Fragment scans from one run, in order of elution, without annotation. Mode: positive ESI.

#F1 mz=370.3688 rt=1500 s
123.1273 (18), 183.1177 (15), 195.0733 (32), 251.3157 (17), 267.2128 (20), 268.2811 (20), 282.1536 (14), 293.2713 (16), 294.9476 (31), 300.2376 (15), 309.3408 (19), 310.2316 (90), 311.1223 (73), 314.3157 (20), 324.4019 (104), 329.0139 (159), 335.3372 (74), 342.3007 (25), 352.3522 (999), 353.2513 (557), 354.1747 (49), 362.2448 (30)

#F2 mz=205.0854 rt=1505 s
101.0266 (88), 104.0737 (109), 121.1311 (199), 123.0705 (42), 134.1076 (137), 144.1058 (49), 145.0682 (205), 148.1893 (186), 149.1921 (606), 159.0425 (119), 163.0595 (576), 163.8916 (252), 187.2080 (999), 188.1477 (750), 189.0009 (39)

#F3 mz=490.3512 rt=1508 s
336.3613 (13), 346.4144 (11), 347.2003 (208), 405.2510 (11), 417.4450 (15), 429.9991 (11), 434.2530 (29), 472.3452 (120), 473.3626 (999), 474.2270 (15)

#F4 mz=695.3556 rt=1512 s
419.7583 (116), 510.7878 (127), 548.6171 (241), 562.8389 (129), 575.5697 (215), 579.6434 (131), 581.5135 (113), 594.6617 (187), 597.6231 (228), 605.5486 (121), 634.8644 (148), 635.5670 (561), 636.3940 (193), 637.6078 (309), 639.4445 (221), 650.8548 (173), 653.3998 (113), 659.5165 (145), 669.5836 (149), 676.4603 (203), 677.5544 (999), 678.4045 (278)

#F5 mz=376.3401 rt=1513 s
83.0383 (143), 95.0708 (68), 97.1323 (46), 99.0873 (60), 109.0402 (44), 113.0489 (362), 123.1292 (26), 127.0989 (35), 131.0193 (999), 131.8521 (26), 149.1684 (18), 151.1720 (19), 155.1806 (17), 167.1594 (21), 177.2232 (16), 191.2192 (49), 293.3442 (24), 302.3748 (16), 333.1032 (19), 341.3040 (25), 358.3642 (160), 359.3032 (78)

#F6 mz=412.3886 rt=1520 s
193.1717 (168), 231.2721 (300), 255.1773 (113), 257.2140 (207), 273.1407 (287), 283.2720 (140), 301.2267 (143), 309.1581 (134), 313.2941 (151), 321.3256 (121), 329.1590 (143), 335.1983 (642), 350.4322 (240), 352.8164 (149), 354.3892 (151), 355.3606 (124), 357.3594 (342), 367.1757 (429), 371.3972 (173), 377.3331 (113), 395.3351 (999), 396.3490 (481)

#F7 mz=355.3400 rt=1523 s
97.1339 (27), 103.0722 (154), 111.1451 (40), 139.1820 (30), 151.1868 (30), 152.1409 (39), 175.2168 (144), 194.2025 (27), 195.2260 (29), 254.3185 (23), 267.2081 (55), 271.2311 (29), 295.1970 (132), 296.2623 (29), 299.2879 (36), 302.3409 (59), 313.1610 (42), 319.3661 (81), 320.3561 (263), 327.3460 (49), 337.3444 (663), 338.3644 (999)

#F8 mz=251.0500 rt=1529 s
115.0875 (25), 117.0654 (119), 124.1130 (221), 125.1181 (28), 133.1660 (31), 139.1808 (87), 149.1294 (72), 151.1517 (31), 152.1561 (35), 154.1500 (999), 155.0112 (25), 167.2039 (42), 175.1944 (184), 176.2135 (35), 180.0668 (30), 181.2168 (24), 194.1898 (334), 205.2632 (83), 209.9682 (30), 215.2473 (146), 232.2303 (34), 233.2442 (776)

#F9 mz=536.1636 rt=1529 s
133.0861 (20), 149.0446 (473), 167.0551 (198), 212.9594 (12), 221.0839 (105), 223.0632 (97), 225.0426 (32), 239.0946 (66), 281.0505 (545), 283.0312 (12), 297.0807 (16), 299.0611 (999), 326.9644 (22), 341.0166 (68), 344.9758 (219), 355.0692 (20), 359.0279 (164), 415.0355 (443), 417.8563 (26), 451.2435 (14), 476.8694 (40), 503.1057 (22)

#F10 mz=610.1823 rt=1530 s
149.0446 (402), 167.0550 (175), 221.0840 (479), 225.0427 (76), 239.0945 (283), 266.9987 (29), 268.9774 (60), 281.0508 (250), 285.0090 (999), 292.2011 (14), 299.0610 (490), 326.9628 (19), 339.0392 (26), 344.9760 (162), 355.0694 (904), 359.0268 (24), 373.0804 (22), 400.9835 (211), 415.0370 (67), 418.9945 (212), 525.3826 (24), 549.1540 (14)

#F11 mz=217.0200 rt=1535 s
111.0350 (21), 114.0305 (24), 119.0991 (31), 129.1169 (44), 133.0558 (36), 141.0107 (43), 143.0378 (36), 147.1404 (31), 155.0599 (78), 155.8757 (83), 157.1154 (622), 158.0291 (197), 159.0533 (40), 161.1302 (33), 174.1175 (21), 175.2166 (72), 175.9736 (327), 185.0870 (46), 189.1209 (41), 198.1385 (554), 199.1324 (999), 200.0527 (59)

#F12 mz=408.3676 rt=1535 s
97.1010 (501), 109.1012 (736), 111.1132 (309), 121.1014 (431), 123.0795 (388), 123.1163 (850), 124.1204 (366), 139.8620 (311), 152.1364 (265), 155.0104 (346), 164.9185 (415), 177.1314 (342), 259.8365 (337), 311.6695 (267), 318.1890 (278), 324.1935 (371), 332.9134 (297), 361.9754 (309), 389.3893 (456), 390.2328 (336), 390.3418 (999)

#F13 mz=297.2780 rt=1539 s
109.0889 (66), 123.0999 (31), 153.0199 (43), 185.2360 (45), 197.1432 (52), 209.1986 (70), 213.2035 (83), 214.1979 (37), 219.1495 (65), 227.2129 (73), 237.1827 (84), 238.2484 (37), 239.1763 (72), 241.2090 (69), 247.2718 (125), 251.2289 (80), 261.2986 (247), 265.2431 (697), 266.0946 (59), 269.2787 (51), 279.2478 (999), 280.2617 (65)

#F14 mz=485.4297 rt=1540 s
235.2719 (41), 253.2038 (41), 342.3510 (50), 344.3409 (61), 359.2640 (68), 360.3253 (67), 363.2827 (40), 387.3428 (67), 401.2216 (83), 409.0783 (65), 425.3212 (117), 426.4154 (98), 427.3659 (185), 429.4219 (97), 430.4495 (42), 441.3472 (54), 443.3664 (183), 449.1905 (66), 465.4370 (46), 467.3073 (999), 468.4196 (374), 477.3664 (41)

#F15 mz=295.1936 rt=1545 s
83.1124 (25), 97.1314 (73), 109.0795 (162), 121.1486 (42), 123.1144 (78), 125.1266 (67), 127.1409 (59), 135.1500 (30), 141.1777 (67), 153.1793 (38), 165.1349 (73), 196.2529 (184), 207.2430 (56), 233.2254 (73), 238.2552 (628), 239.2393 (118), 245.2553 (48), 249.3040 (96), 259.2733 (121), 267.3253 (31), 277.2775 (999), 278.2570 (236)

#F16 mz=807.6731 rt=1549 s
451.2615 (215), 492.0959 (179), 551.4457 (999), 552.2930 (214), 624.7028 (203), 695.4769 (298), 709.6123 (229), 720.6156 (615), 721.9989 (310), 722.9298 (388), 725.7653 (236), 733.9412 (173), 746.3840 (183), 747.8047 (185), 748.7410 (667), 749.6711 (500), 750.5227 (461), 753.9883 (187), 766.2053 (239), 771.5217 (334), 789.6108 (852), 790.4545 (443)

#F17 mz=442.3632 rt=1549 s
109.1011 (83), 116.1077 (68), 139.0732 (58), 155.1175 (50), 164.9206 (209), 184.8882 (96), 213.1106 (74), 213.8228 (53), 214.1122 (52), 241.7350 (52), 255.1557 (105), 256.1575 (95), 286.1236 (51), 311.2926 (140), 357.1459 (999), 385.0179 (56), 411.2060 (60)

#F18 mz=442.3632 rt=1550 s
164.9924 (151), 186.0839 (65), 255.0966 (106), 268.2359 (92), 302.2835 (67), 311.3421 (92), 316.2639 (108), 357.1559 (396), 379.3294 (140), 382.2217 (184), 384.2828 (157), 385.3133 (180), 386.3066 (119), 397.2164 (66), 398.0948 (64), 399.3034 (67), 406.3243 (82), 407.3848 (134), 410.3599 (103), 412.3691 (63), 424.3339 (999), 425.3135 (771)

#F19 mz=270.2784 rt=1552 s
60.0051 (74), 112.0958 (23), 150.1498 (27), 158.1364 (62), 161.1894 (25), 165.0359 (28), 166.1318 (27), 167.0444 (23), 170.1300 (79), 207.0450 (26), 210.2054 (108), 211.2005 (33), 217.2540 (58), 227.2828 (26), 228.1894 (165), 234.2314 (116), 235.2208 (146), 240.2915 (36), 252.1931 (999), 253.1534 (220), 261.2302 (31), 261.8325 (38)

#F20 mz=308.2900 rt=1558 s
109.0853 (91), 111.1144 (89), 150.1467 (56), 164.1992 (89), 168.2068 (104), 180.1723 (131), 182.1382 (225), 192.2061 (111), 194.1480 (85), 196.2101 (123), 206.1062 (70), 208.1261 (56), 220.2675 (110), 236.2407 (95), 248.2413 (132), 249.0829 (61), 250.2662 (67), 251.2107 (145), 252.1758 (90), 266.0506 (56), 290.2422 (999), 291.1844 (254)

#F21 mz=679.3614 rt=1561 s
183.9920 (999), 185.1249 (40), 301.1848 (146), 401.2344 (62), 422.8981 (226), 491.4883 (70), 531.5499 (49), 567.4538 (70), 606.4824 (68), 607.5287 (63), 616.5018 (40), 617.5439 (47), 619.4692 (81), 621.3642 (408), 622.5386 (52), 632.3778 (68), 643.4158 (160), 647.6171 (45), 650.8798 (45), 660.8497 (190), 661.5171 (873), 662.5538 (440)

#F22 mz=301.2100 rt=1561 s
107.0845 (55), 123.1283 (116), 140.1517 (119), 161.1632 (109), 187.1513 (75), 189.1154 (246), 197.1477 (79), 217.2426 (166), 218.2013 (86), 241.1269 (96), 245.2429 (247), 248.2704 (66), 257.0855 (114), 258.1795 (99), 259.1203 (108), 265.2679 (185), 266.3002 (46), 273.2507 (92), 282.3184 (486), 283.2701 (999), 284.2632 (324), 292.8539 (54)

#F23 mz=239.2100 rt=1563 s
124.0631 (153), 125.0833 (36), 133.0161 (31), 138.1001 (129), 139.0770 (88), 140.0369 (36), 151.1904 (18), 164.1270 (87), 166.1432 (119), 167.1486 (104), 177.1474 (18), 178.1496 (36), 179.0848 (39), 181.1259 (43), 182.1191 (307), 193.1956 (28), 195.1371 (17), 196.1368 (157), 197.0403 (36), 203.1296 (33), 221.1715 (999), 222.1646 (321)

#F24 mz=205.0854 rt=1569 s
79.0683 (27), 107.0690 (38), 116.0447 (36), 121.0969 (40), 121.8766 (47), 135.1209 (423), 146.9007 (175), 149.1124 (994), 161.1546 (44), 162.1099 (32), 163.0517 (999), 164.0173 (62), 171.1779 (105), 187.1716 (388)

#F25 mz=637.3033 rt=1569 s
147.1163 (14), 239.0464 (15), 295.1082 (13), 301.2106 (10), 337.0226 (64), 393.0850 (145), 469.1159 (42), 525.1791 (385), 552.3013 (12), 581.2409 (999), 637.3033 (157)

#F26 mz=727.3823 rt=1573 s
97.0125 (30), 120.9661 (35), 133.9305 (39), 146.9817 (70), 148.1146 (31), 184.1488 (30), 369.1815 (270), 543.3990 (238), 544.4006 (103), 557.2073 (77), 613.2667 (967), 627.8661 (39), 667.3882 (45), 669.3293 (999), 689.2855 (39)

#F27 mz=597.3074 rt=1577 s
342.2216 (89), 369.1914 (80), 411.4425 (92), 479.4229 (80), 485.4451 (82), 494.3185 (78), 499.4761 (120), 512.4075 (359), 513.4256 (166), 521.4058 (135), 522.8743 (190), 523.5582 (83), 536.4443 (107), 537.4124 (333), 538.8086 (120), 539.5084 (124), 541.3113 (435), 551.6022 (78), 561.1428 (158), 578.7199 (303), 579.4542 (999), 580.4308 (263)

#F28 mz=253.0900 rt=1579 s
59.0622 (110), 113.1533 (32), 138.0927 (549), 139.1193 (125), 140.1310 (212), 141.1132 (86), 153.0872 (317), 178.1563 (164), 180.1790 (993), 181.1886 (370), 193.2284 (47), 194.1719 (20), 195.1009 (350), 196.2040 (596), 207.2121 (29), 210.1796 (49), 211.0391 (146), 217.2323 (35), 225.2767 (21), 234.2386 (21), 235.2232 (999), 236.2146 (399)

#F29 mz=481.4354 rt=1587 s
293.2602 (41), 307.2691 (39), 333.3797 (47), 337.3554 (61), 340.2427 (38), 348.9052 (55), 351.3740 (59), 393.4035 (141), 396.2000 (39), 407.3852 (87), 418.1870 (50), 421.3116 (262), 422.4209 (66), 423.4079 (117), 424.4503 (73), 425.3309 (78), 439.4448 (67), 445.6821 (87), 462.7001 (77), 463.3945 (999), 464.4243 (246), 473.5682 (61)

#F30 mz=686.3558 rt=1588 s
341.1146 (146), 343.1301 (141), 355.1295 (171), 356.1162 (92), 357.1590 (203), 371.4580 (95), 429.2553 (683), 430.1978 (534), 431.2141 (999), 432.2734 (92), 565.6580 (182), 566.7215 (228), 587.5488 (97), 601.1539 (155), 625.4233 (92), 626.3085 (226), 627.3342 (256), 628.5663 (219), 650.4644 (99), 651.6710 (154), 668.5407 (599), 669.5880 (714)

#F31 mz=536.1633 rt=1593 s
149.0444 (465), 167.0549 (186), 221.0835 (98), 223.0629 (85), 225.0419 (31), 239.0941 (60), 281.0501 (528), 283.0282 (17), 297.0835 (11), 299.0607 (999), 302.9072 (10), 320.9179 (20), 326.9648 (23), 341.0160 (69), 344.9749 (204), 355.0661 (17), 358.8441 (20), 359.0271 (150), 415.0350 (419), 417.8556 (64), 476.8692 (64), 503.1049 (24)

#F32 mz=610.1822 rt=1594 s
133.0850 (10), 149.0444 (158), 167.0549 (68), 221.0838 (259), 225.0419 (25), 239.0941 (167), 268.9774 (20), 281.0502 (116), 285.0087 (289), 299.0608 (236), 309.2778 (78), 310.2814 (115), 311.2831 (12), 344.9752 (51), 355.0689 (999), 359.0258 (11), 373.0799 (23), 400.9835 (90), 415.0354 (103), 418.9939 (87), 489.0547 (21), 526.3624 (12)

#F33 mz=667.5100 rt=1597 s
93.8556 (35), 106.8967 (38), 141.8611 (34), 242.2846 (35), 312.2168 (37), 321.3690 (38), 327.6506 (34), 339.9496 (41), 350.8746 (38), 496.3504 (321), 524.3467 (73), 580.4089 (999), 618.0229 (35), 667.5161 (290)

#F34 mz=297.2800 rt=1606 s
100.1181 (18), 125.1429 (51), 138.9377 (29), 153.1132 (28), 157.1016 (21), 169.1305 (24), 179.2014 (16), 193.2306 (26), 224.2419 (18), 233.2072 (26), 237.0853 (42), 238.0574 (44), 239.1979 (84), 240.0610 (50), 251.2557 (69), 253.2588 (20), 254.1071 (17), 255.2027 (57), 266.2080 (16), 269.2137 (47), 279.3350 (999), 288.7156 (15)

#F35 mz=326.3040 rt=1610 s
95.0853 (452), 97.1010 (280), 109.1009 (491), 111.1166 (113), 123.1163 (204), 125.1310 (28), 137.1322 (96), 151.1482 (33), 164.9200 (41), 166.1223 (33), 193.1915 (32), 214.0857 (64), 233.0353 (34), 249.2571 (132), 255.2661 (34), 267.2675 (972), 284.2951 (43), 285.0129 (26), 296.2929 (37), 298.3101 (549), 308.2946 (119), 326.3077 (999)

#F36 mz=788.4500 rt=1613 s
184.0395 (26), 265.1784 (18), 309.1783 (23), 313.3381 (47), 324.2370 (18), 353.1602 (18), 357.4000 (54), 371.3030 (78), 383.2979 (32), 419.3246 (118), 501.3816 (17), 547.4154 (36), 603.6172 (237), 683.6399 (15), 722.5902 (19), 725.6704 (17), 727.6246 (36), 741.6725 (12), 752.6184 (113), 770.8888 (66), 771.6788 (999), 772.7797 (20)

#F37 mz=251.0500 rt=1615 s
124.1518 (174), 138.1318 (98), 139.0414 (50), 151.1591 (61), 153.1730 (99), 154.1335 (999), 163.2044 (45), 167.1813 (34), 175.1660 (120), 179.1496 (52), 180.2219 (74), 181.1678 (36), 192.1503 (40), 193.2084 (134), 194.2291 (266), 195.1690 (57), 195.8554 (101), 205.2469 (107), 209.2234 (71), 215.2655 (82), 233.1252 (638), 234.1943 (254)

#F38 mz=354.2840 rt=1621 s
103.0690 (999), 119.0784 (10), 152.1492 (11), 165.2073 (17), 175.0958 (605), 175.8857 (23), 191.2379 (12), 233.2649 (10), 267.1982 (18), 294.2709 (29), 295.3013 (36), 318.1756 (36), 319.3145 (22), 336.4082 (356), 337.2799 (442)

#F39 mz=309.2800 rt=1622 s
113.1189 (21), 125.0976 (21), 141.1533 (20), 151.1058 (54), 152.0476 (13), 155.1586 (43), 165.1494 (165), 169.2111 (37), 179.2297 (86), 189.2401 (18), 197.2361 (38), 207.2185 (79), 211.2197 (67), 231.2411 (21), 237.2422 (11), 239.2698 (53), 253.3063 (59), 265.1620 (24), 267.2582 (16), 281.2691 (10), 291.3598 (999)

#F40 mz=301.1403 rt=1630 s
140.1842 (115), 157.1087 (115), 175.0935 (190), 185.0628 (113), 189.0358 (109), 191.2202 (231), 197.1758 (93), 203.2044 (192), 205.1995 (150), 215.1253 (144), 217.1464 (176), 227.1107 (196), 241.1302 (155), 244.0999 (205), 245.2271 (223), 253.2891 (173), 255.1909 (178), 258.1070 (218), 272.2931 (156), 282.3437 (152), 283.3274 (999), 284.1500 (539)

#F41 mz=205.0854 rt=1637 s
105.0758 (120), 117.0478 (97), 122.9945 (153), 135.0195 (267), 143.1882 (35), 145.0439 (59), 146.0048 (68), 146.9464 (115), 148.0323 (121), 149.0401 (999), 149.8934 (70), 163.0268 (792), 163.9607 (104), 175.1886 (35), 177.2018 (115), 181.9372 (70), 187.1146 (429)

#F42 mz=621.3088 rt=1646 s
223.0609 (11), 241.1520 (16), 279.1152 (38), 297.1711 (35), 335.2640 (24), 369.1200 (12), 397.2609 (11), 415.4641 (19), 453.2528 (41), 508.4718 (31), 509.4261 (108), 510.4803 (15), 536.1600 (21), 539.2711 (11), 560.9572 (16), 561.5892 (18), 563.5493 (10), 565.3259 (999), 566.2374 (43), 603.4901 (60), 604.4678 (16)

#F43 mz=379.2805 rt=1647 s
153.1298 (30), 165.1888 (45), 179.0195 (45), 185.0882 (54), 221.2492 (31), 239.2482 (23), 247.1321 (29), 277.3342 (47), 291.2831 (35), 295.2432 (50), 303.0912 (22), 305.3319 (27), 319.1903 (39), 321.3351 (62), 323.2950 (152), 333.3589 (35), 335.4141 (24), 337.3183 (43), 343.4169 (64), 361.3369 (999), 362.2230 (88), 363.0652 (28)

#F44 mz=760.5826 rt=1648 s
184.0197 (999), 281.0105 (98), 282.2295 (34), 283.1634 (62), 355.1971 (33), 417.1020 (35), 429.2207 (49), 431.1748 (68), 503.1383 (46), 504.3481 (113), 505.2435 (157), 547.3091 (30), 575.6025 (120), 644.2848 (38), 673.6061 (45), 675.6312 (73), 697.8083 (36), 700.4819 (69), 701.6475 (42), 717.1685 (68), 742.5493 (102), 743.4567 (100)

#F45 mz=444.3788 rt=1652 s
300.3668 (78), 311.3585 (999), 324.2515 (169), 356.2105 (72), 357.3858 (92), 359.1746 (161), 370.3659 (72), 372.3604 (77), 380.7213 (75), 382.3069 (75), 383.7296 (77), 385.8004 (88), 388.2792 (114), 398.3520 (73), 399.2499 (111), 402.3131 (120), 408.2945 (126), 410.4171 (92), 412.6896 (109), 426.3285 (757), 427.3721 (991), 428.1220 (97)

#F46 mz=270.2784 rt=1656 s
98.9523 (55), 102.1067 (29), 115.1522 (19), 123.1583 (21), 127.1274 (51), 141.9904 (26), 144.1632 (33), 156.1600 (36), 197.1628 (22), 198.2353 (19), 207.0113 (100), 209.1807 (60), 210.1246 (142), 212.2028 (55), 224.1234 (80), 228.2621 (407), 234.2570 (151), 235.1613 (22), 238.1382 (40), 252.1960 (999), 253.1656 (323), 254.0021 (19)

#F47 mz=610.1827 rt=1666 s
149.0445 (144), 167.0549 (58), 221.0839 (236), 225.0426 (26), 239.0944 (151), 268.9771 (13), 281.0505 (125), 285.0089 (296), 299.0609 (209), 344.9757 (53), 355.0691 (999), 373.0807 (20), 400.9831 (86), 415.0354 (95), 418.9944 (87), 489.0569 (17)

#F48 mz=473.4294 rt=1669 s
153.1148 (67), 163.1796 (104), 173.0824 (125), 209.1392 (149), 244.2867 (354), 255.1761 (128), 286.2971 (92), 347.0978 (74), 355.2923 (70), 373.3541 (85), 387.1745 (67), 388.2959 (77), 389.4420 (69), 413.0936 (190), 415.4048 (125), 417.3061 (436), 431.2824 (109), 438.3878 (100), 443.2161 (104), 455.3977 (999), 456.4195 (425), 465.8812 (94)

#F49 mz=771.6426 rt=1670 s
385.2884 (139), 403.0678 (201), 424.3608 (148), 594.1436 (161), 599.6153 (279), 609.4503 (181), 659.7338 (432), 683.5387 (208), 686.3976 (550), 687.2777 (193), 696.5365 (165), 698.6058 (140), 708.5710 (214), 710.1362 (221), 711.6624 (623), 712.4988 (197), 727.6776 (387), 728.6504 (223), 735.5189 (269), 753.6854 (999), 754.4935 (301), 763.0382 (484)

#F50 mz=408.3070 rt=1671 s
206.1370 (15), 220.1810 (174), 221.1739 (955), 222.1637 (221), 248.1940 (103), 249.1902 (315), 250.1552 (999), 250.7916 (63), 266.1948 (761), 267.1609 (63), 294.1971 (64), 295.2387 (19), 334.3451 (70), 347.3353 (10), 362.3321 (664), 363.2630 (12), 364.2155 (18), 389.4096 (58), 390.3596 (78), 391.3345 (43), 406.3501 (190)

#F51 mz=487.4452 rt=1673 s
102.1151 (61), 163.0535 (30), 175.1508 (56), 181.1171 (35), 193.1389 (29), 198.1752 (87), 208.1745 (33), 211.1736 (22), 226.1978 (110), 228.1466 (132), 334.3529 (33), 362.4142 (25), 373.3582 (27), 380.3766 (60), 390.4117 (20), 403.1406 (21), 427.2077 (73), 429.4411 (24), 445.3148 (999), 446.2175 (23), 469.4268 (134), 470.3668 (96)

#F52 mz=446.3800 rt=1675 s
228.2209 (47), 229.2138 (40), 244.2102 (118), 245.2739 (153), 252.2055 (49), 296.3524 (41), 304.1479 (69), 320.2975 (46), 325.3623 (42), 334.4091 (47), 342.0838 (42), 361.2142 (59), 386.3358 (71), 388.0873 (115), 390.3269 (74), 399.4138 (47), 411.3560 (65), 416.2362 (37), 417.3695 (36), 428.3474 (724), 429.2896 (624), 430.2306 (999)

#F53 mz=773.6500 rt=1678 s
327.1278 (290), 405.0826 (395), 534.0367 (261), 634.6090 (227), 652.5400 (358), 661.6238 (371), 662.5470 (352), 675.6135 (291), 688.3243 (895), 689.4583 (661), 710.4886 (461), 713.7181 (795), 714.6886 (364), 728.8995 (455), 729.6952 (368), 730.5469 (289), 731.4590 (298), 738.3138 (478), 755.4045 (999), 756.5109 (370), 757.4025 (322), 760.4926 (479)

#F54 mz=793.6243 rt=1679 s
346.8702 (179), 495.0955 (134), 510.3559 (169), 534.4742 (184), 537.3455 (171), 545.5911 (142), 601.5201 (143), 607.9761 (193), 608.7497 (264), 617.4131 (168), 621.7851 (148), 663.6432 (277), 681.5443 (271), 693.3915 (227), 695.7585 (160), 708.7928 (170), 712.1533 (216), 718.4396 (141), 733.3202 (154), 734.1941 (145), 775.5475 (999), 776.4810 (309)

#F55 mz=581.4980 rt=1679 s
337.0235 (34), 393.0849 (55), 412.2985 (23), 413.2967 (41), 440.2902 (44), 441.2934 (123), 469.1143 (17), 496.3523 (173), 497.3547 (999), 525.1793 (90), 525.3506 (11), 563.4037 (20)

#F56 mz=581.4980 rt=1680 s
195.0732 (55), 196.2339 (50), 441.3402 (11), 478.6908 (10), 479.4828 (29), 496.4300 (213), 497.4373 (999), 498.4090 (106), 520.4486 (12), 521.4992 (22), 523.4847 (19), 524.5715 (34), 525.3040 (392), 526.2663 (79), 562.5331 (43), 563.5033 (190), 564.4703 (53)

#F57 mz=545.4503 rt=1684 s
142.1805 (173), 160.1322 (410), 307.1978 (95), 367.1468 (96), 405.3690 (106), 408.4858 (108), 419.3264 (105), 425.3284 (273), 433.3210 (141), 460.3529 (139), 461.1882 (150), 471.4193 (135), 473.2766 (111), 485.3951 (339), 486.2980 (144), 487.5485 (267), 501.3764 (227), 503.3651 (207), 509.5893 (230), 510.3540 (150), 527.4051 (999), 528.3764 (432)

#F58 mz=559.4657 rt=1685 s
174.1363 (124), 311.3452 (73), 387.3628 (67), 413.4696 (109), 445.3621 (145), 456.4585 (83), 461.4071 (97), 471.4226 (148), 474.2860 (127), 483.5671 (166), 485.3910 (160), 499.2129 (174), 500.7041 (88), 501.5148 (131), 503.1853 (62), 515.3268 (71), 523.6027 (71), 524.3096 (71), 541.4040 (999), 542.5505 (912), 543.5948 (133), 551.8354 (81)

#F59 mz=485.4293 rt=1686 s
100.0357 (385), 163.1239 (113), 173.1254 (229), 198.1933 (133), 209.1452 (211), 228.1416 (118), 244.2219 (424), 298.3069 (193), 326.2242 (161), 385.2365 (112), 409.2098 (178), 411.3222 (137), 424.4640 (121), 425.3078 (284), 426.3280 (175), 427.5014 (248), 429.4164 (113), 439.3172 (139), 441.2892 (161), 449.3151 (140), 467.5179 (999), 468.4847 (351)

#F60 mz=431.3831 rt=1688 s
95.1221 (84), 173.1663 (253), 191.2346 (105), 198.2496 (70), 209.1667 (171), 211.2092 (62), 228.2580 (238), 243.0359 (62), 244.1907 (999), 245.2194 (121), 319.0463 (150), 320.9548 (368), 340.9998 (70), 343.1049 (219), 371.4104 (109), 375.3737 (68), 386.4336 (74), 387.3429 (66), 395.3347 (65), 403.4333 (71), 413.4238 (850), 414.3743 (240)

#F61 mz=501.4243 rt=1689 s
116.1073 (177), 375.3117 (86), 379.1641 (104), 381.3667 (143), 389.4450 (100), 417.1634 (112), 419.2893 (390), 420.3304 (98), 426.3819 (81), 427.3859 (85), 431.4085 (134), 440.9989 (319), 441.8118 (131), 442.4568 (81), 443.3994 (253), 445.4423 (124), 455.4053 (118), 465.5322 (105), 466.4769 (173), 483.4482 (999), 484.4407 (326), 485.3735 (75)

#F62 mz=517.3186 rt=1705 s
117.0699 (136), 321.1534 (470), 323.1649 (999), 387.2163 (95), 391.2401 (60), 429.2667 (142), 431.3704 (92), 432.1615 (140), 433.2528 (67), 439.3177 (61), 443.3830 (143), 453.1190 (61), 454.3912 (79), 457.3659 (147), 458.2863 (94), 459.3901 (107), 461.2477 (110), 474.3164 (55), 481.2786 (150), 489.5380 (71), 499.4099 (993), 500.4719 (102)

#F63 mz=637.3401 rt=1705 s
165.0309 (143), 229.0984 (24), 239.0827 (26), 241.0622 (76), 297.1245 (127), 353.1873 (999), 393.0850 (30), 469.1557 (19), 525.1489 (26), 525.2193 (259), 581.1927 (46), 581.2812 (981), 637.3419 (964)

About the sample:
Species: Homo sapiens
Mass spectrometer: LTQ Orbitrap Velos
Sample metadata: material: primary human airway epithelial cells; extract: MPLEx chloroform/methanol, organic phase; time: 48 h; treatment: mock infection; method: lipidomics, positive mode, LTQ Orbitrap Velos, HSS T3 column
Dataset: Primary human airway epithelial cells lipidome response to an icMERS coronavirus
